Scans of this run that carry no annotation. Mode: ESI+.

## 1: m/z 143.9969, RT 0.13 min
strong (>30%): 84.9598 120.0236 122.0192
medium (5-30%): 79.0181 88.0232 97.0076 102.9703 120.9809
weak (<5%): 56.9652 78.9972

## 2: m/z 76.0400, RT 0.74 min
strong (>30%): 56.9653 58.0292 76.0396
medium (5-30%): 51.0235 58.0656
weak (<5%): 59.0734 61.2706 65.4410 67.5102 71.0881

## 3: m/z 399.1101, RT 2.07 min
strong (>30%): 163.0279 219.0542 255.0304
medium (5-30%): 131.0016 145.0173 149.0121 181.0383 201.0433 237.0649 289.0955

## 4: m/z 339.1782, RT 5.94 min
strong (>30%): 339.1776
medium (5-30%): 84.0808
weak (<5%): 70.0495 70.0655 86.0966 93.1288 129.1017 247.1701 299.1180

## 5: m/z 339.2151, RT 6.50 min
strong (>30%): 339.2115
weak (<5%): 57.0339 81.0702 111.0440 127.0367

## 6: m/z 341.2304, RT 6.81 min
strong (>30%): 341.2299
medium (5-30%): 68.0061 69.0702 70.0654 81.0700 83.0857 95.0854 107.0853 144.9430 155.1432

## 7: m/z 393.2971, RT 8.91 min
strong (>30%): 57.0705 72.9384 73.0283 95.1054 111.0415 149.0022 172.1158 184.0734 234.0707 389.2713

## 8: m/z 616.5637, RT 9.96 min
strong (>30%): 616.5648
medium (5-30%): 57.0704 81.0701 83.0857 95.0854 107.0860 107.1183
weak (<5%): 59.9308

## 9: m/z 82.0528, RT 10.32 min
strong (>30%): 54.0344
medium (5-30%): 55.0376 67.0298 82.0528

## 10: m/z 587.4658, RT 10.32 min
strong (>30%): 587.4647
weak (<5%): 66.9171 182.1062 214.9747

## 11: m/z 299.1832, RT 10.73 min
strong (>30%): 299.1823
medium (5-30%): 253.1767 282.2989

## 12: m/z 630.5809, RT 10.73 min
strong (>30%): 630.5798
medium (5-30%): 95.0855
weak (<5%): 57.0700 109.1013 152.8950 196.0739 352.7596 497.5123 563.4689

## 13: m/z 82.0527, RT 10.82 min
strong (>30%): 54.0344
medium (5-30%): 82.0530

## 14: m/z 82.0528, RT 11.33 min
strong (>30%): 54.0344 82.0529
medium (5-30%): 55.0378 67.0420 74.9981

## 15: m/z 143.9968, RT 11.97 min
strong (>30%): 70.0128 79.0180
medium (5-30%): 56.9652 88.0231
weak (<5%): 61.0076 84.9597 102.0338 121.9660

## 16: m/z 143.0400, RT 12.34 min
strong (>30%): 79.0181 84.9598 88.0232 120.0236
medium (5-30%): 56.9653 70.0129 78.9972 97.0077 102.0130 102.9703

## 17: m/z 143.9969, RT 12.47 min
strong (>30%): 84.9598 120.0236 122.0192
medium (5-30%): 79.0181 88.0232 97.0077 102.9703 120.9808
weak (<5%): 56.9653 70.0129

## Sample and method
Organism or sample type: Escherichia coli
MS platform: Q Exactive
Preparation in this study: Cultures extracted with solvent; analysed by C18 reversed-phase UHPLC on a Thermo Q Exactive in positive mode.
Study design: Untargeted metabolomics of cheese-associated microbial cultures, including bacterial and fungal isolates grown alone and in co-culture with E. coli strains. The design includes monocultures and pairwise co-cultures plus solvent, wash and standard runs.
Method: C18 RP-UHPLC positive, Q Exactive
Dataset: cheese cultures - Jan 2018
Accession: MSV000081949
